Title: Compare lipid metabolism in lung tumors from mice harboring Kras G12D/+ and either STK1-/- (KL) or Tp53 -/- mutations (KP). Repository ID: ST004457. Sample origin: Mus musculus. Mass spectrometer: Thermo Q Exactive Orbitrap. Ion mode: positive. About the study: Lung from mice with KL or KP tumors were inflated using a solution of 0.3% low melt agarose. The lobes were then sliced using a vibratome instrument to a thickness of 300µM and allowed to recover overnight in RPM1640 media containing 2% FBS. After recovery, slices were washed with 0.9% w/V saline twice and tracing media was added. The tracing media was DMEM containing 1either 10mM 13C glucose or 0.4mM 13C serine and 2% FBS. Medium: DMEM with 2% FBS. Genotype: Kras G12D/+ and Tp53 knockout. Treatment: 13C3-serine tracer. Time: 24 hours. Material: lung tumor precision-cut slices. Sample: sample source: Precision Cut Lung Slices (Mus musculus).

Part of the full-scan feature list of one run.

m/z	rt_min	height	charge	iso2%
785.511	10.71	2.9e6	1	-
713.648	10.71	7.9e5	1	-
803.521	10.72	6.3e6	1	9
821.532	10.72	3.0e6	1	12
771.553	10.72	1.0e6	1	-
569.218	10.72	9.6e5	1	-
798.736	10.72	7.4e5	-	-
838.559	10.73	4.0e6	-	-
746.532	10.73	3.8e6	1	-
922.776	10.73	1.6e6	-	-
750.506	10.73	1.3e6	1	-
840.560	10.73	9.2e5	-	-
1766.057	10.73	8.7e5	1	74
782.568	10.73	8.6e5	1	-
802.596	10.73	8.5e5	-	-
750.564	10.74	4.2e6	1	10
779.525	10.74	3.9e6	-	-
804.539	10.74	3.3e6	-	-
634.480	10.74	2.7e6	1	-
777.574	10.74	2.3e6	1	-
1742.057	10.74	1.9e6	1	51
555.292	10.74	1.7e6	1	-
712.644	10.74	1.6e6	-	-
925.786	10.74	1.5e6	-	-
688.490	10.74	9.3e5	1	-
828.538	10.74	7.7e5	-	-
941.801	10.74	6.9e5	-	-
587.503	10.74	6.8e5	1	-
773.616	10.74	2.5e6	1	18
755.521	10.74	2.1e6	-	-
858.518	10.74	1.5e6	-	-
797.532	10.74	1.2e6	1	-
1670.058	10.74	1.1e6	1	63
903.784	10.74	7.6e5	-	-
735.500	10.74	6.5e5	-	-
920.770	10.75	6.0e6	-	-
1718.058	10.75	3.2e6	1	54
1694.058	10.75	3.2e6	1	55
737.510	10.75	2.3e6	1	-
790.559	10.75	1.1e6	-	-
